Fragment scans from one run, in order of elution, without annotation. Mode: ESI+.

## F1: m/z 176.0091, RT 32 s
79.023 [315]
86.003 [1583]
86.995 [309]
87.996 [654]
95.009 [10000]
95.998 [1104]
96.012 [858]
97.006 [311]
99.005 [620]
99.906 [370]
104.013 [6255]
105.015 [391]
107.002 [627]
108.011 [380]
116.004 [3308]
118.991 [383]
122.880 [344]
125.010 [2102]
136.959 [261]
146.007 [1377]

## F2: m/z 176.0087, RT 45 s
77.986 [413]
86.004 [3086]
86.994 [323]
87.998 [283]
89.019 [222]
95.009 [10000]
99.006 [271]
103.983 [262]
104.014 [3152]
105.012 [208]
107.000 [227]
107.993 [306]
109.025 [207]
109.989 [205]
113.021 [224]
116.006 [2144]
116.107 [242]
120.004 [438]
125.010 [828]
126.007 [303]
137.006 [365]
146.007 [496]

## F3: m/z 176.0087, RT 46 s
76.999 [1649]
77.987 [856]
86.003 [4070]
86.101 [362]
86.982 [407]
87.006 [323]
95.009 [10000]
96.005 [1357]
97.008 [714]
104.014 [2905]
107.000 [368]
107.101 [299]
107.988 [350]
109.987 [320]
116.006 [2888]
119.918 [263]
120.962 [201]
125.010 [967]
129.008 [280]
136.959 [565]
146.007 [1251]

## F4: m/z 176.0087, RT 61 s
74.966 [280]
76.997 [1082]
78.983 [229]
86.004 [1392]
86.993 [789]
88.000 [314]
94.967 [341]
95.009 [10000]
95.092 [251]
96.000 [1465]
104.014 [2966]
106.998 [238]
108.014 [791]
108.995 [243]
116.006 [1172]
125.010 [807]
140.977 [211]
146.007 [271]

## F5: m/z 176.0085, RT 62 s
76.998 [1520]
77.989 [407]
86.002 [612]
86.991 [1107]
95.008 [10000]
95.930 [230]
95.998 [1587]
96.995 [499]
102.949 [254]
104.012 [6294]
116.005 [1899]
118.990 [222]
120.962 [282]
125.007 [834]
128.998 [350]
146.006 [893]
156.984 [359]

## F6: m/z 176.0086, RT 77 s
76.894 [226]
76.964 [453]
86.003 [4861]
86.993 [1896]
91.974 [484]
92.923 [675]
92.955 [249]
95.009 [10000]
96.002 [2435]
97.996 [325]
104.014 [2517]
104.072 [262]
107.998 [241]
116.006 [2949]
116.982 [720]
120.964 [215]
125.011 [1109]
126.004 [327]
145.999 [544]
156.985 [215]

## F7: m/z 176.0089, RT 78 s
70.903 [332]
72.903 [514]
77.991 [644]
86.002 [3870]
86.989 [292]
87.999 [369]
95.009 [10000]
95.111 [396]
96.000 [1294]
97.000 [906]
99.003 [345]
100.975 [481]
103.993 [497]
104.014 [9062]
106.998 [459]
108.993 [422]
116.005 [2874]
116.107 [339]
118.990 [271]
125.012 [985]
125.168 [238]
146.008 [684]

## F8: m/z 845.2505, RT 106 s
123.043 [2308]
139.038 [6030]
140.044 [986]
147.043 [792]
163.035 [247]
165.054 [1064]
169.050 [258]
181.046 [335]
207.066 [737]
273.074 [216]
291.085 [10000]
292.089 [2133]
293.091 [284]
362.292 [238]
423.129 [1164]
424.131 [249]

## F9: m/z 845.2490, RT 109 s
123.044 [2695]
139.005 [218]
139.039 [7559]
140.044 [1372]
147.044 [1169]
151.038 [219]
161.061 [392]
163.037 [285]
165.055 [1562]
169.050 [297]
179.070 [281]
181.048 [226]
207.062 [1057]
208.068 [282]
249.074 [209]
291.086 [10000]
292.091 [2435]
423.128 [1304]
424.142 [274]

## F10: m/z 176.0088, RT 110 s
71.006 [374]
76.999 [933]
77.992 [520]
79.021 [412]
85.873 [319]
86.004 [3074]
86.993 [945]
95.009 [10000]
96.005 [833]
96.997 [420]
97.995 [256]
98.084 [360]
104.014 [7729]
106.091 [219]
106.998 [226]
108.006 [351]
116.006 [2800]
116.142 [314]
116.995 [248]
125.009 [216]
136.996 [300]
146.007 [800]

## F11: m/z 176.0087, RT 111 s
76.999 [629]
77.988 [287]
85.965 [282]
86.004 [2698]
86.882 [270]
86.995 [1410]
95.009 [10000]
95.999 [1224]
103.967 [254]
104.014 [5605]
107.001 [560]
107.989 [420]
108.009 [208]
108.993 [254]
109.987 [312]
116.004 [1860]
125.009 [429]
146.009 [418]

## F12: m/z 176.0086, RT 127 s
74.010 [275]
77.000 [438]
86.001 [3054]
86.992 [1136]
94.983 [330]
95.008 [10000]
95.045 [217]
95.998 [662]
97.001 [574]
104.014 [5586]
113.019 [208]
116.005 [1241]
116.997 [207]
125.010 [1736]

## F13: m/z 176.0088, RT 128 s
74.970 [579]
76.998 [1295]
86.002 [4211]
89.019 [656]
95.008 [10000]
95.998 [1754]
104.012 [4407]
116.004 [1163]
119.065 [686]
125.009 [2126]
126.955 [329]
146.009 [497]
154.969 [378]
156.962 [416]

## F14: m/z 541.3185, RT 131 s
81.069 [1766]
99.080 [1089]
107.078 [328]
119.086 [459]
125.095 [1394]
131.085 [459]
143.084 [552]
143.103 [370]
181.098 [346]
185.095 [434]
195.115 [515]
197.127 [431]
211.112 [349]
215.158 [301]
225.133 [654]
236.130 [288]
253.191 [318]
263.145 [485]
283.170 [343]
284.174 [323]
295.199 [296]
299.158 [864]
301.179 [10000]
302.183 [1154]
303.194 [891]
329.210 [1843]
353.211 [1365]
371.235 [406]
391.261 [450]
409.274 [2561]
410.275 [914]
427.286 [5039]
428.286 [567]
445.291 [1165]
463.306 [5688]
464.300 [840]

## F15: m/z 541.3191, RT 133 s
81.069 [1304]
93.065 [372]
99.078 [1323]
107.083 [470]
108.089 [523]
133.100 [606]
143.104 [424]
161.101 [360]
163.116 [354]
165.120 [477]
171.118 [413]
173.093 [541]
183.118 [452]
213.128 [715]
237.167 [373]
246.138 [596]
249.139 [387]
253.166 [407]
265.157 [957]
283.166 [1339]
286.162 [360]
287.161 [484]
301.178 [10000]
301.265 [593]
302.189 [807]
329.211 [1015]
331.211 [462]
347.233 [489]
353.206 [904]
391.270 [404]
409.271 [2820]
410.284 [782]
427.285 [4146]
445.293 [1041]
463.303 [4138]
464.269 [482]

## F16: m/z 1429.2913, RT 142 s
286.047 [346]
301.069 [10000]
302.072 [1361]
303.074 [208]
477.103 [6147]
478.105 [1204]

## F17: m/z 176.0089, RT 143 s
74.974 [292]
76.998 [627]
78.984 [341]
85.979 [442]
86.001 [4243]
86.972 [214]
86.997 [571]
94.980 [485]
95.008 [10000]
95.122 [220]
96.002 [1592]
100.007 [419]
100.935 [265]
104.013 [6035]
106.999 [367]
109.988 [391]
116.004 [2283]
116.996 [962]
118.001 [267]
125.010 [1793]
126.008 [226]
136.959 [529]
146.004 [788]

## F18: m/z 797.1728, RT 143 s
107.049 [246]
111.037 [665]
135.045 [2042]
139.037 [6543]
140.039 [286]
153.056 [296]
163.038 [2256]
181.048 [4988]
182.049 [273]
187.037 [409]
203.029 [557]
204.036 [260]
205.049 [313]
221.055 [618]
249.053 [1688]
253.043 [380]
255.064 [361]
267.062 [1065]
277.049 [1472]
278.052 [272]
279.058 [657]
281.041 [1061]
295.057 [6172]
296.068 [824]
297.065 [454]
305.045 [530]
313.068 [1189]
319.081 [330]
323.053 [9731]
324.054 [1741]
325.064 [464]
341.061 [1230]
493.105 [511]
503.094 [399]
521.104 [10000]
522.109 [1887]

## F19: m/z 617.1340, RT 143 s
79.020 [4639]
80.022 [517]
111.041 [1005]
135.039 [492]
137.021 [1726]
139.039 [1108]
159.039 [789]
163.037 [679]
177.058 [903]
181.049 [1019]
187.037 [1913]
205.064 [768]
211.075 [621]
221.056 [574]
223.074 [2837]
225.056 [889]
233.033 [461]
233.061 [2485]
249.054 [845]
251.071 [3762]
252.072 [431]
253.043 [2238]
261.051 [1093]
267.058 [1025]
269.072 [930]
277.040 [490]
278.056 [578]
279.063 [5703]
280.060 [1230]
295.056 [4639]
296.067 [583]
297.074 [2651]
313.064 [899]
323.052 [773]
341.062 [10000]
342.073 [1353]

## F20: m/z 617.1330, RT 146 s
79.018 [3154]
80.991 [1205]
111.044 [676]
136.045 [856]
163.031 [650]
165.090 [826]
187.041 [844]
196.048 [671]
207.124 [1093]
210.159 [697]
215.067 [1290]
219.026 [740]
223.072 [2079]
225.055 [1188]
233.044 [1326]
239.060 [783]
251.066 [2913]
252.066 [684]
253.053 [762]
253.089 [839]
261.047 [1639]
271.063 [753]
277.047 [2969]
279.065 [1829]
280.066 [1351]
295.055 [5947]
295.117 [628]
297.074 [2849]
313.073 [1058]
323.054 [3013]
325.707 [779]
332.154 [912]
341.065 [10000]
342.069 [641]
352.181 [745]
408.076 [1372]

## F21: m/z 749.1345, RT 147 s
105.032 [403]
123.042 [1089]
161.026 [552]
163.036 [224]
270.051 [340]
271.057 [205]
275.019 [267]
283.058 [3599]
284.060 [625]
299.990 [210]
301.061 [331]
309.047 [254]
311.056 [2474]
312.050 [287]
337.030 [602]
378.024 [258]
379.070 [210]
393.049 [964]
395.082 [437]
395.138 [201]
399.035 [212]
411.975 [207]
417.021 [425]
420.964 [224]
421.052 [7500]
422.060 [1373]
459.093 [244]
554.053 [207]
555.090 [3760]
556.092 [1235]
573.101 [10000]
574.104 [1980]
593.053 [293]

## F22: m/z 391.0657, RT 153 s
93.071 [308]
105.045 [247]
133.103 [291]
137.016 [222]
149.017 [325]
163.035 [228]
168.004 [551]
171.003 [308]
180.895 [248]
183.028 [1048]
189.015 [350]
190.023 [219]
191.034 [567]
191.072 [366]
192.037 [220]
204.043 [435]
206.021 [232]
207.174 [558]
208.175 [461]
217.154 [497]
235.170 [764]
236.170 [475]
246.048 [1001]
247.055 [709]
256.041 [256]
259.024 [353]
260.093 [235]
274.042 [390]
287.018 [859]
315.015 [272]
330.037 [1271]
331.048 [351]
358.036 [449]
373.054 [10000]
374.053 [1676]
391.064 [2058]

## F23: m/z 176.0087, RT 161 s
77.969 [263]
78.992 [279]
79.020 [297]
86.003 [2109]
86.992 [1447]
95.009 [10000]
95.996 [550]
97.004 [308]
104.013 [3882]
105.013 [285]
109.985 [336]
116.005 [1744]
118.957 [218]
125.012 [1091]
137.004 [309]
146.004 [426]
170.999 [208]

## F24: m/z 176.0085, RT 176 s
76.997 [449]
77.988 [310]
86.003 [1825]
86.115 [223]
86.993 [1385]
95.009 [10000]
95.985 [272]
96.002 [604]
103.991 [208]
104.013 [3413]
108.011 [228]
115.960 [231]
116.005 [1892]
125.010 [1425]
146.007 [414]

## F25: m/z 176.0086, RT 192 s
76.998 [243]
77.990 [251]
86.002 [2106]
86.996 [570]
94.986 [360]
95.008 [10000]
95.041 [210]
96.000 [670]
104.013 [3994]
107.043 [275]
107.996 [205]
108.012 [239]
116.005 [676]
116.996 [365]
118.991 [219]
120.963 [230]
125.010 [785]

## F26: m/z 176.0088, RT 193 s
71.984 [224]
76.998 [781]
79.020 [220]
86.002 [3389]
86.099 [256]
86.995 [576]
95.009 [10000]
96.002 [1533]
97.003 [216]
102.954 [426]
103.985 [216]
104.013 [6865]
107.991 [244]
109.989 [400]
116.005 [2343]
118.003 [206]
118.995 [377]
125.011 [1188]
137.001 [506]
139.024 [253]
145.983 [266]
146.006 [487]

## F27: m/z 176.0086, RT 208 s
70.978 [353]
77.046 [812]
77.983 [416]
86.004 [5112]
86.991 [1064]
92.966 [475]
95.009 [10000]
96.007 [2568]
96.117 [368]
104.014 [7417]
105.014 [1750]
106.002 [270]
107.002 [1703]
108.989 [862]
109.043 [563]
116.006 [1868]
118.991 [349]
119.948 [320]
120.947 [493]
141.116 [310]
146.007 [1016]

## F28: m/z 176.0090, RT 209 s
76.997 [942]
77.986 [707]
86.004 [2759]
86.994 [1105]
95.008 [10000]
95.058 [348]
95.105 [320]
95.998 [3076]
97.004 [296]
98.986 [422]
104.014 [7593]
108.993 [896]
116.004 [2756]
125.011 [1334]
137.003 [243]
146.005 [503]
154.969 [274]

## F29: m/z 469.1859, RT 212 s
187.074 [263]
213.052 [1897]
267.101 [214]
311.052 [535]
319.096 [548]
323.050 [291]
324.061 [219]
337.073 [213]
347.092 [3328]
348.093 [413]
350.075 [296]
353.102 [202]
365.099 [10000]
366.102 [2059]
419.148 [618]
420.162 [224]
437.158 [3357]
438.165 [936]
469.185 [1764]

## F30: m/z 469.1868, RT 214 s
129.068 [451]
189.056 [342]
194.049 [359]
195.020 [323]
196.033 [340]
213.053 [820]
244.185 [337]
271.868 [379]
291.107 [546]
298.045 [480]
299.048 [317]
311.056 [2233]
319.094 [600]
323.058 [341]
326.043 [469]
337.067 [312]
339.088 [745]
341.066 [10000]
342.070 [833]
347.090 [1637]
353.102 [1611]
354.108 [296]
355.082 [354]
363.095 [598]
365.101 [7261]
366.105 [1715]
379.127 [365]
381.093 [1969]
382.101 [339]
413.073 [315]
413.123 [5718]
414.132 [1652]
419.148 [424]
437.159 [4668]
438.162 [1223]
469.182 [2452]

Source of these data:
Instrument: Maxis II HD Bruker q-TOF
Study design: A spectral library of natural product standards from the NIH NGC collection, analysed by untargeted LC-MS/MS in positive ionization mode. Each run is a pooled well of pure compounds from a 96-well plate, so there are no experimental groups to compare.
Material: (1R,3R,4S,5R)-3-[(E)-3-(3,4-dihydroxyphenyl)prop-2-enoyl]oxy-1,4,5-trihydroxycyclohexane-1-carboxylic acid
Run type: standard
Data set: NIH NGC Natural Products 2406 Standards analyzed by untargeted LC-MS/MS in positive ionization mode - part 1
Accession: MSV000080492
